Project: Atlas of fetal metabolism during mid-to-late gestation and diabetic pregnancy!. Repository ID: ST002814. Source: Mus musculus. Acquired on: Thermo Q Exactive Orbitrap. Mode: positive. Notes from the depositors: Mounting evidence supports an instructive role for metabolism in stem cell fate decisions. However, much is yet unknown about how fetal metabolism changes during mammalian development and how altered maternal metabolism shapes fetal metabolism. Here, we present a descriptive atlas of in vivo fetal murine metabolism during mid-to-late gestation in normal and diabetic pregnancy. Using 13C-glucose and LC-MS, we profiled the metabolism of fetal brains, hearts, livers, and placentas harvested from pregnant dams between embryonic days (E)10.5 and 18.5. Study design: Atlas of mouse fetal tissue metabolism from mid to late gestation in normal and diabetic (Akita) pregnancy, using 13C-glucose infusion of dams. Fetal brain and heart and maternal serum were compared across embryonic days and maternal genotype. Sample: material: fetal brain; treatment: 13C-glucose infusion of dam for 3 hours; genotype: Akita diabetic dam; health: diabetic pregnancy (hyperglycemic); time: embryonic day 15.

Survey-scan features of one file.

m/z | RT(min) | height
282.2205 | 9.94 | 1.0e4
192.0498 | 10.00 | 9.6e4
554.1404 | 10.00 | 3.9e4
340.0795 | 10.00 | 2.5e4
288.9778 | 10.00 | 1.5e4
117.0658 | 10.00 | 1.1e4
366.1493 | 10.05 | 1.8e5
400.2427 | 10.05 | 8.7e4
74.0969 | 10.05 | 6.1e4
917.2470 | 10.05 | 4.0e4
175.1189 | 10.05 | 2.1e4
395.0852 | 10.05 | 1.9e4
214.0106 | 10.05 | 1.8e4
394.1879 | 10.05 | 1.4e4
156.0552 | 10.05 | 1.4e4
133.0605 | 10.05 | 1.3e4
354.2837 | 10.05 | 1.1e4
238.0371 | 10.10 | 1.2e5
194.1171 | 10.10 | 1.2e5
291.0814 | 10.10 | 7.9e4
147.1124 | 10.10 | 5.4e4
146.1648 | 10.10 | 4.8e4
828.0872 | 10.10 | 4.5e4
399.1433 | 10.10 | 3.8e4
827.9205 | 10.10 | 3.7e4
237.1953 | 10.10 | 3.2e4
246.1328 | 10.10 | 2.4e4
754.1752 | 10.10 | 2.2e4
313.0629 | 10.10 | 2.2e4
242.1571 | 10.10 | 1.3e4
104.0592 | 10.10 | 1.2e4
114.0549 | 10.10 | 1.2e4
173.1166 | 10.10 | 1.0e4
256.1749 | 10.10 | 9.6e3
669.0768 | 10.16 | 1.5e5
212.0592 | 10.16 | 1.3e5
250.0501 | 10.16 | 1.2e5
710.2192 | 10.16 | 8.2e4
919.2317 | 10.16 | 7.8e4
651.1107 | 10.16 | 6.3e4
824.2440 | 10.16 | 5.0e4
930.2223 | 10.16 | 5.0e4
613.5605 | 10.16 | 4.1e4
212.0748 | 10.16 | 4.0e4
315.1848 | 10.16 | 3.6e4
257.1485 | 10.16 | 3.6e4
484.1150 | 10.16 | 3.2e4
89.1077 | 10.16 | 3.0e4
70.5705 | 10.16 | 2.8e4
320.1079 | 10.16 | 2.6e4
153.2876 | 10.16 | 2.4e4
968.2203 | 10.16 | 2.2e4
184.0991 | 10.16 | 1.7e4
284.0520 | 10.16 | 1.7e4
941.2124 | 10.16 | 1.7e4
439.2096 | 10.16 | 1.4e4
350.2273 | 10.16 | 1.4e4
213.1314 | 10.16 | 1.2e4
171.0875 | 10.16 | 1.1e4
468.2423 | 10.16 | 1.1e4
264.1584 | 10.16 | 1.1e4
170.1282 | 10.16 | 1.1e4
202.1067 | 10.16 | 9.7e3
212.1770 | 10.21 | 1.1e5
355.0175 | 10.21 | 1.1e5
537.0971 | 10.21 | 8.7e4
212.0098 | 10.21 | 8.6e4
277.1019 | 10.21 | 8.0e4
590.0874 | 10.21 | 6.9e4
252.1433 | 10.21 | 6.3e4
382.1990 | 10.21 | 5.4e4
372.0441 | 10.21 | 4.6e4
746.0954 | 10.21 | 4.0e4
212.1163 | 10.21 | 3.6e4
612.7419 | 10.21 | 2.5e4
326.0557 | 10.21 | 1.5e4
979.7110 | 10.21 | 1.4e4
171.1719 | 10.21 | 1.0e4
183.1012 | 10.21 | 1.0e4
118.1002 | 10.21 | 9.9e3
104.1184 | 10.26 | 1.4e5
104.1347 | 10.26 | 1.2e5
188.1151 | 10.26 | 6.6e4
104.0779 | 10.26 | 5.8e4
375.2222 | 10.26 | 4.8e4
556.1359 | 10.26 | 4.5e4
657.1211 | 10.26 | 4.0e4
212.1389 | 10.26 | 3.0e4
300.1907 | 10.26 | 2.6e4
104.0920 | 10.26 | 2.6e4
104.0998 | 10.26 | 2.5e4
203.2268 | 10.26 | 1.7e4
218.1494 | 10.26 | 1.5e4
203.1397 | 10.26 | 1.5e4
376.9992 | 10.26 | 1.5e4
224.1276 | 10.26 | 1.3e4
273.1469 | 10.32 | 1.5e5
733.1053 | 10.32 | 7.6e4
301.1513 | 10.32 | 6.4e4
612.1251 | 10.32 | 6.1e4
104.1117 | 10.32 | 5.7e4
245.0760 | 10.32 | 4.7e4
204.1469 | 10.32 | 3.5e4
388.1081 | 10.32 | 3.2e4
206.1515 | 10.32 | 2.8e4
775.2089 | 10.32 | 2.1e4
755.0876 | 10.32 | 1.9e4
749.0771 | 10.32 | 1.2e4
711.1240 | 10.37 | 1.7e5
249.0707 | 10.37 | 5.2e4
285.0683 | 10.37 | 2.0e4
270.0571 | 10.37 | 1.3e4
203.0744 | 10.37 | 1.2e4
193.9876 | 10.37 | 9.0e3
99.0555 | 10.37 | 7.6e3
213.1229 | 10.37 | 6.7e3
104.1107 | 10.42 | 1.5e5
104.1030 | 10.42 | 1.2e5
248.0755 | 10.42 | 1.0e5
212.0146 | 10.42 | 7.3e4
104.0925 | 10.42 | 6.6e4
104.1214 | 10.42 | 5.2e4
137.9828 | 10.42 | 4.0e4
104.1145 | 10.42 | 3.6e4
176.9610 | 10.42 | 2.4e4
397.1009 | 10.42 | 1.9e4
260.0004 | 10.42 | 1.5e4
271.0523 | 10.42 | 1.4e4
218.9740 | 10.42 | 7.7e3
92.0709 | 10.42 | 7.4e3
148.1135 | 10.42 | 7.3e3
240.9145 | 10.42 | 7.2e3
104.0789 | 10.48 | 2.1e5
104.0969 | 10.48 | 1.6e5
142.9381 | 10.48 | 8.6e4
262.8870 | 10.48 | 2.5e4
338.0291 | 10.48 | 2.3e4
164.9200 | 10.48 | 2.2e4
148.0964 | 10.48 | 2.1e4
198.9427 | 10.48 | 1.7e4
244.0226 | 10.48 | 1.5e4
183.9647 | 10.48 | 1.4e4
158.9120 | 10.48 | 1.3e4
224.9780 | 10.48 | 1.3e4
354.0246 | 10.48 | 1.1e4
529.9838 | 10.48 | 1.0e4
262.8960 | 10.48 | 1.0e4
290.0713 | 10.48 | 8.8e3
104.1226 | 10.54 | 4.3e4
104.1004 | 10.54 | 3.4e4
340.0263 | 10.54 | 1.2e4
277.0308 | 10.54 | 9.9e3
122.0599 | 10.54 | 5.8e3
104.0958 | 10.59 | 1.5e5
117.1022 | 10.59 | 3.4e4
621.9423 | 10.59 | 1.3e4
776.2115 | 10.59 | 9.7e3
444.0298 | 10.65 | 2.1e5
484.9739 | 10.65 | 1.1e5
547.9698 | 10.65 | 8.7e4
506.9569 | 10.65 | 7.2e4
523.9698 | 10.65 | 5.2e4
265.1108 | 10.65 | 4.3e4
466.0117 | 10.65 | 3.5e4
506.9419 | 10.65 | 3.1e4
564.9962 | 10.65 | 2.1e4
528.9403 | 10.65 | 1.8e4
563.9472 | 10.65 | 1.6e4
524.9537 | 10.65 | 1.5e4
569.9517 | 10.65 | 1.3e4
541.9801 | 10.65 | 1.2e4
561.9672 | 10.65 | 9.4e3
116.1070 | 10.65 | 8.9e3
152.0557 | 10.65 | 6.4e3
113.0710 | 10.65 | 6.1e3
212.0621 | 10.71 | 9.8e4
211.0637 | 10.71 | 9.3e4
212.0679 | 10.71 | 7.5e4
296.0965 | 10.71 | 3.8e4
193.0338 | 10.71 | 3.2e4
205.1291 | 10.71 | 3.0e4
224.0757 | 10.71 | 2.2e4
212.1201 | 10.71 | 1.5e4
698.9693 | 10.71 | 1.2e4
354.0056 | 10.71 | 1.1e4
604.9179 | 10.71 | 9.5e3
626.9019 | 10.71 | 9.5e3
238.0914 | 10.71 | 9.3e3
298.1030 | 10.71 | 9.3e3
206.1019 | 10.71 | 6.8e3
299.3045 | 10.71 | 6.6e3
232.1170 | 10.71 | 5.8e3
230.9894 | 10.77 | 1.3e5
297.0557 | 10.77 | 1.0e5
368.0397 | 10.77 | 9.2e4
212.1257 | 10.77 | 7.9e4
264.0705 | 10.77 | 5.4e4
236.9974 | 10.77 | 5.1e4
606.0822 | 10.77 | 4.8e4
256.0293 | 10.77 | 4.3e4
